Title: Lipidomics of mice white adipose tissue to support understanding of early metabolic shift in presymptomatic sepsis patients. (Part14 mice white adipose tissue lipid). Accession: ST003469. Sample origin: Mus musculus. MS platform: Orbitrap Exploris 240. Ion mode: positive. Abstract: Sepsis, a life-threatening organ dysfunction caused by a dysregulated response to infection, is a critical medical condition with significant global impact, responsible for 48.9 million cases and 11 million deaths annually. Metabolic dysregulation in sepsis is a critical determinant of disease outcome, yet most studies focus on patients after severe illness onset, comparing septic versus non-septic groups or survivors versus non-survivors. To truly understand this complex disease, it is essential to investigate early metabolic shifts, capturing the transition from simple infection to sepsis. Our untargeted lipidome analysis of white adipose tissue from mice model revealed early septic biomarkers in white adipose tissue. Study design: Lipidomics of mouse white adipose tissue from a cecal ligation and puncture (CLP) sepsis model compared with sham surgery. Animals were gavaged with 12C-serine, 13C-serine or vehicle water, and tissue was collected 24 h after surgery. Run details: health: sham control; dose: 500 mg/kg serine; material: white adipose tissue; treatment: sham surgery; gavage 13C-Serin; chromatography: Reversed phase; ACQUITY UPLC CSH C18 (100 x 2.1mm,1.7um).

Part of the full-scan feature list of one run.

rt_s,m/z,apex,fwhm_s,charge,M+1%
33,521.335,4.1e6,3,-,-
33,241.215,4.1e6,3,-,-
33,256.850,2.6e6,2,3,48
33,221.170,2.5e6,3,-,-
33,219.712,2.2e6,3,2,31
33,523.332,1.5e6,3,-,-
33,362.759,1.0e6,2,2,38
33,441.332,1.0e6,3,-,-
33,768.537,4.0e6,3,1,50
33,302.196,3.2e6,3,1,13
33,239.248,2.9e6,3,-,-
33,225.232,9.5e5,3,-,-
33,696.437,8.7e5,3,-,-
33,229.227,7.7e5,3,-,-
33,401.262,5.3e5,3,-,-
33,740.464,4.6e5,4,-,-
34,432.280,5.0e6,3,1,20
34,476.306,3.9e6,3,-,-
34,520.332,2.9e6,3,-,-
34,564.359,2.1e6,3,-,-
34,608.385,2.0e6,3,1,26
34,652.412,1.2e6,3,-,-
34,246.206,1.0e6,3,-,-
34,346.222,7.4e5,2,-,-
35,388.254,5.7e6,2,-,-
35,239.149,5.0e6,2,-,-
35,344.228,4.9e6,2,-,-
35,327.201,3.4e6,2,-,-
35,371.227,9.2e5,2,-,-
37,241.093,6.2e6,7,-,-
37,203.081,5.9e6,7,-,-
37,227.452,3.0e6,8,-,-
39,367.269,2.6e6,4,-,-
39,219.174,2.6e6,5,-,-
40,238.124,5.1e6,7,-,-
43,267.001,2.5e6,3,-,-
44,477.380,4.0e6,3,-,-
44,272.061,2.2e6,5,-,-
44,463.364,2.0e6,3,-,-
45,437.193,5.9e6,5,-,-
45,421.318,2.2e6,3,-,-
45,635.315,1.4e6,3,-,-
45,219.095,9.0e5,4,-,-
45,680.293,8.0e5,3,-,-
45,502.316,3.2e6,3,-,-
45,516.332,2.5e6,3,-,-
45,446.253,2.2e6,3,-,-
45,325.026,1.9e6,3,-,-
45,299.121,1.5e6,2,-,-
46,223.064,2.9e6,4,-,-
46,736.354,2.4e6,3,-,-
47,250.119,4.3e6,3,-,-
47,228.268,2.0e6,3,-,-
47,483.646,9.3e5,2,-,-
48,725.468,8.4e5,3,-,-
48,499.305,8.0e5,3,-,-
48,240.104,1.8e6,6,-,-
48,272.258,5.3e5,3,-,-
49,355.070,5.3e6,4,1,30
49,390.219,1.7e6,3,-,-
49,219.187,1.2e6,3,-,-
49,373.080,8.8e5,7,1,32
49,413.073,7.4e5,4,1,35
49,429.227,4.1e5,4,-,-
50,288.290,1.4e6,5,1,17
50,214.253,7.8e5,3,-,-
50,436.149,6.9e5,4,1,42
51,203.143,4.8e5,3,-,-
51,244.264,3.7e5,4,-,-
52,245.111,2.2e6,3,1,15
52,470.290,2.3e6,3,1,31
52,567.364,1.1e6,4,1,36
52,414.227,6.4e5,3,-,-
52,304.300,6.3e5,4,-,-
52,416.119,3.7e5,7,1,22
53,297.082,3.0e6,3,-,-
53,299.062,2.3e6,6,1,23
53,225.043,1.5e6,4,-,-
53,224.062,1.1e6,4,1,7
53,225.060,8.6e5,4,-,-
53,281.051,7.5e5,3,-,-
53,337.075,7.5e5,4,1,27
53,399.045,5.1e5,3,-,-
53,299.078,4.4e5,3,-,-
53,227.022,4.3e5,3,-,-
53,315.093,4.2e5,3,-,-
54,506.267,1.3e6,3,1,29
54,433.177,1.0e6,3,1,29
54,266.150,8.5e5,3,1,19
54,210.087,8.2e5,3,-,-
54,640.895,6.5e5,7,2,44
54,298.082,6.5e5,3,-,-
54,578.040,4.6e5,9,-,-
54,251.127,4.0e5,3,-,-
54,660.489,5.2e5,5,1,33
55,478.322,4.8e5,5,1,36
56,616.463,6.1e5,8,1,36
56,572.437,6.6e5,9,1,42
57,528.411,8.0e5,9,1,30
57,512.416,6.5e5,4,1,36
57,468.389,6.3e5,4,1,24
57,556.442,4.3e5,5,1,32
57,536.371,4.0e5,4,2,73
58,328.357,5.5e5,3,1,27
58,514.358,5.2e5,5,2,66
58,492.345,7.6e5,3,2,61
59,470.332,1.0e6,3,2,41
59,922.631,7.3e5,3,1,52
60,878.604,1.3e6,4,1,46
60,448.319,9.7e5,3,2,53
60,447.099,7.2e5,7,-,-
60,429.089,5.5e5,9,1,43
60,718.531,4.7e5,5,1,33
60,300.290,3.9e5,3,-,-
60,834.578,2.5e6,4,1,48
61,674.505,5.3e5,6,1,40
62,790.552,4.4e6,4,1,42
62,850.542,9.8e5,7,1,57
62,630.479,6.7e5,5,1,39
62,425.775,5.1e5,5,2,57
62,301.141,4.0e5,3,-,-
62,484.384,8.8e5,5,1,27
62,526.293,4.2e5,3,-,-
62,781.982,4.0e5,8,2,131
63,355.284,1.1e6,4,-,-
63,586.453,7.6e5,4,-,-
63,357.050,7.4e5,4,-,-
63,544.340,6.5e5,6,-,-
63,316.321,3.8e5,3,-,-
64,440.358,1.6e6,3,-,-
64,542.426,1.0e6,4,-,-
64,228.268,7.7e5,3,-,-
64,322.078,2.3e6,4,1,27
64,406.139,2.3e6,4,1,32
64,283.031,1.6e6,4,-,-
64,448.185,1.6e6,5,1,45
64,249.059,6.7e5,3,-,-
64,397.098,6.7e5,3,-,-
64,267.036,6.3e5,4,-,-
64,375.096,6.2e5,4,-,-
64,420.154,5.4e5,6,-,-
64,478.177,4.6e5,5,-,-
64,250.056,4.4e5,4,-,-
64,415.109,4.3e5,4,-,-
65,202.078,6.1e6,4,1,10
65,248.059,5.3e6,3,-,-
65,227.022,5.2e6,4,-,-
65,520.340,4.5e6,4,1,23
65,282.050,3.5e6,4,-,-
65,207.032,3.1e6,3,-,-
65,283.047,2.5e6,4,-,-
65,226.042,2.4e6,4,-,-
65,227.040,1.9e6,4,-,-
65,341.109,1.7e6,4,1,26
65,250.038,1.5e6,4,-,-
65,393.105,1.3e6,4,-,-
65,229.001,1.3e6,4,-,-
65,203.086,1.2e6,5,-,-
65,396.332,1.2e6,3,-,-
65,473.064,9.5e5,3,-,-
65,874.093,8.2e5,3,1,65
65,228.022,6.4e5,3,-,-
65,209.102,6.0e5,3,-,-
65,455.101,4.9e5,4,-,-
65,227.449,4.4e5,5,-,-
65,339.093,3.8e5,5,-,-
65,233.190,1.3e6,3,-,-
65,498.400,8.9e5,5,1,38
65,454.374,6.5e5,6,-,-
65,229.019,5.4e5,4,-,-
65,549.045,5.3e5,4,-,-
65,379.305,4.2e5,4,-,-
66,620.358,4.5e5,3,-,-
67,335.279,1.2e6,4,-,-
67,332.331,3.9e5,3,-,-
67,352.306,3.8e5,2,-,-
67,424.342,5.2e5,3,-,-
67,478.293,5.0e5,3,-,-
68,291.253,8.2e5,4,-,-
68,384.347,7.7e5,3,1,19
68,410.348,6.2e5,5,-,-
69,530.288,1.3e6,3,1,32
69,482.369,3.6e6,4,1,28
70,400.415,6.2e6,3,1,26
70,418.353,4.0e5,5,1,30
70,395.277,3.9e5,5,1,19
71,438.343,2.0e6,4,1,28
72,394.316,4.7e5,3,1,24
72,377.290,4.1e5,3,1,26
72,539.128,3.8e5,4,1,51
73,502.374,6.7e5,4,1,28
74,521.118,1.0e6,5,1,52
74,820.599,4.8e5,4,1,50
75,458.348,1.4e6,4,1,29
75,776.573,7.8e5,4,1,47
75,556.155,5.0e5,4,1,44
76,732.547,1.2e6,4,1,41
77,414.321,1.8e6,4,1,25
77,397.295,7.1e5,4,1,24
77,470.384,6.0e5,4,1,32
77,324.290,4.5e5,3,1,19
77,284.331,4.3e6,3,1,19
78,330.337,2.4e6,4,1,21
78,688.521,1.9e6,4,1,35
79,370.295,2.6e6,4,1,25
79,426.358,1.0e6,4,-,-
79,227.128,8.0e5,4,1,17
79,398.326,7.6e5,4,1,25
79,353.269,4.1e5,4,1,27
79,644.494,2.6e6,4,1,39
79,400.342,1.1e6,4,1,27
79,293.247,6.3e5,5,1,21
81,600.468,3.8e6,4,1,34
81,447.099,9.4e5,3,1,38
81,482.136,9.4e5,3,1,40
81,584.187,6.5e5,6,1,45
81,496.340,2.5e6,5,1,31
83,556.442,4.9e6,4,1,33
83,449.079,5.0e6,3,1,35
83,431.068,3.3e6,5,1,34
83,494.137,2.8e6,2,1,37
83,466.105,1.4e6,3,-,-
83,471.060,1.1e6,2,-,-
83,415.037,8.9e5,3,-,-
83,487.034,7.9e5,3,-,-
83,251.047,6.4e5,2,-,-
84,270.315,3.5e6,3,-,-
84,402.358,3.0e6,3,-,-
84,426.358,1.4e6,4,-,-
85,503.084,6.3e6,6,-,-
85,359.028,1.5e6,6,-,-
85,282.050,6.2e6,4,-,-
85,523.205,5.0e6,6,-,-
85,241.074,2.1e6,5,-,-
85,495.174,1.9e6,4,-,-
85,228.022,1.5e6,5,-,-
85,250.056,9.2e5,4,-,-
86,207.032,5.9e6,4,-,-
86,283.048,5.3e6,4,-,-
86,226.042,4.6e6,4,-,-
86,250.038,4.3e6,3,-,-
86,449.115,4.2e6,5,1,33
86,375.094,3.9e6,4,-,-
86,494.173,3.5e6,6,-,-
86,227.040,3.1e6,4,-,-
86,524.202,3.1e6,5,1,30
86,322.078,3.1e6,5,-,-
86,283.030,3.0e6,4,-,-
86,229.001,2.7e6,4,-,-
86,462.147,2.0e6,4,-,-
86,285.010,1.7e6,4,-,-
86,623.064,1.6e6,4,-,-
86,227.449,1.5e6,5,-,-
86,209.012,1.4e6,3,-,-
86,267.000,1.3e6,4,-,-
86,203.086,4.3e6,4,-,-
86,604.363,3.8e6,4,-,-
86,341.108,3.5e6,4,1,27
86,531.275,3.0e6,3,-,-
86,504.084,2.8e6,5,-,-
86,267.036,1.5e6,5,-,-
86,548.301,9.7e5,5,-,-
86,552.195,8.4e5,6,-,-
86,524.164,8.1e5,5,-,-
87,512.185,1.8e6,5,-,-
87,229.019,9.0e5,5,-,-
87,516.041,8.6e5,6,-,-
88,407.337,1.1e6,5,-,-
89,487.352,1.2e6,3,-,-
89,250.086,8.0e5,3,-,-
89,435.300,5.4e5,3,-,-
90,428.373,7.0e5,3,-,-
90,846.452,4.9e5,3,-,-
90,508.304,4.3e5,2,-,-
90,363.311,4.4e6,4,1,24
90,380.337,3.3e6,4,1,18
90,408.368,6.8e5,3,-,-
90,387.205,4.9e5,3,-,-
90,221.111,3.9e5,29,-,-
91,436.400,8.5e5,3,1,29
91,432.069,4.6e5,5,-,-
91,311.258,3.7e5,5,-,-
92,505.087,3.2e6,4,1,41
92,568.155,2.1e6,4,1,45
92,561.053,7.3e5,4,1,48
92,545.078,6.3e5,3,1,46
92,582.171,5.2e5,3,1,43
92,300.290,3.9e5,3,-,-
92,311.164,6.3e5,7,1,18
93,224.128,9.0e5,31,-,-
94,319.284,3.4e6,4,1,18
94,412.378,1.9e6,4,1,28
94,336.311,8.9e5,4,1,23
94,392.374,6.7e5,4,1,26
94,364.342,4.2e5,4,1,22
94,373.081,2.3e6,4,1,29
94,710.394,1.8e6,3,1,43
94,558.134,1.1e6,4,1,42
94,637.305,9.8e5,4,1,33
95,654.332,2.9e6,4,1,40
95,595.137,1.0e6,5,1,56
95,682.363,6.6e5,4,1,46
96,275.258,4.5e5,4,1,12
98,326.305,3.8e5,4,1,22
99,613.147,7.2e5,4,1,48
100,659.206,4.5e5,3,-,-
100,597.135,3.8e5,4,-,-
100,219.174,3.7e5,8,-,-
102,354.337,5.8e5,4,1,17
103,523.097,3.8e6,6,1,46
103,568.155,1.8e6,5,1,48
103,429.089,8.8e5,8,1,40
103,482.405,8.2e5,4,1,25
103,582.171,3.7e5,4,1,50
103,505.087,4.0e6,4,1,44
103,540.124,3.2e6,4,1,44
103,561.053,6.2e5,5,1,40
107,447.117,1.1e6,8,-,-
107,760.578,4.2e5,4,1,51
107,355.070,2.2e6,7,1,30
107,613.147,6.5e5,5,1,58
109,312.362,4.8e5,5,1,24
109,373.080,9.1e5,5,1,29
109,716.552,6.0e5,4,1,43
110,358.368,2.8e6,4,1,22
110,521.118,2.2e6,5,1,49
110,300.290,1.0e6,3,1,20
110,556.155,8.6e5,5,1,51
111,630.174,1.3e6,5,1,54
111,584.187,9.9e5,5,1,57
111,672.526,9.4e5,4,1,31
111,658.206,6.6e5,5,1,56
111,686.237,4.3e5,5,1,57
113,540.124,3.0e6,3,1,46
113,505.087,2.7e6,5,1,43
113,568.155,2.2e6,4,1,47
113,582.171,6.9e5,4,1,47
113,561.053,6.8e5,4,-,-
113,540.160,5.0e5,3,1,33
114,628.500,1.2e6,4,1,31
115,369.384,7.6e5,4,1,29
115,524.371,3.5e6,5,1,31
115,387.311,8.1e5,4,1,22
115,427.303,6.1e5,4,1,26
117,584.473,1.3e6,4,-,-
118,545.079,7.1e5,3,-,-
119,207.033,2.1e6,7,-,-
120,581.189,3.0e6,4,-,-
120,227.022,6.2e6,5,-,-
120,568.192,6.2e6,7,-,-
120,503.108,5.6e6,5,1,42
120,268.978,4.1e6,4,-,-
120,536.166,3.8e6,4,-,-
120,267.000,3.6e6,5,-,-
120,429.089,3.4e6,5,-,-
120,227.040,3.0e6,4,-,-
120,250.038,2.6e6,5,-,-
120,229.001,2.2e6,6,-,-
121,285.010,6.3e6,5,-,-
121,282.052,2.6e6,3,-,-
121,341.055,1.7e6,5,-,-
123,569.193,2.2e6,7,-,-
123,587.203,1.9e6,3,-,-
123,496.420,1.5e6,4,-,-
123,570.190,1.8e6,3,-,-
124,227.450,9.7e5,3,-,-
126,614.143,4.3e6,6,1,51
126,597.116,2.7e6,5,1,49
126,523.097,2.5e6,4,1,43
126,239.103,9.9e5,42,-,-
126,541.123,9.7e5,6,-,-
126,422.399,8.9e5,3,-,-
126,568.156,6.6e5,4,-,-
126,481.158,5.5e5,6,-,-
126,569.156,5.3e5,3,-,-
126,626.215,3.9e5,3,-,-
126,452.395,1.4e6,3,1,29
126,645.466,7.0e5,3,2,89
126,482.156,3.8e5,5,-,-
127,240.096,1.9e6,51,1,18
128,480.157,1.1e6,7,-,-
128,690.141,1.4e6,3,1,54
128,714.605,1.2e6,2,-,-
128,632.151,7.6e5,6,-,-
128,633.154,5.4e5,3,-,-
128,897.395,4.5e5,5,1,52
129,706.507,7.2e5,6,-,-
129,425.222,5.2e5,6,-,-
129,623.454,4.4e5,7,2,72
129,634.152,3.7e5,3,-,-
130,707.503,3.4e6,6,1,45
130,685.578,3.1e6,6,-,-
130,690.533,3.0e6,7,-,-
130,704.585,6.9e5,5,1,48
130,798.425,6.7e5,5,1,51
130,769.472,4.2e5,4,1,38
130,499.189,3.8e5,8,-,-
130,688.524,3.6e5,3,-,-
130,415.237,5.4e6,5,1,23
130,713.512,3.2e6,4,1,39
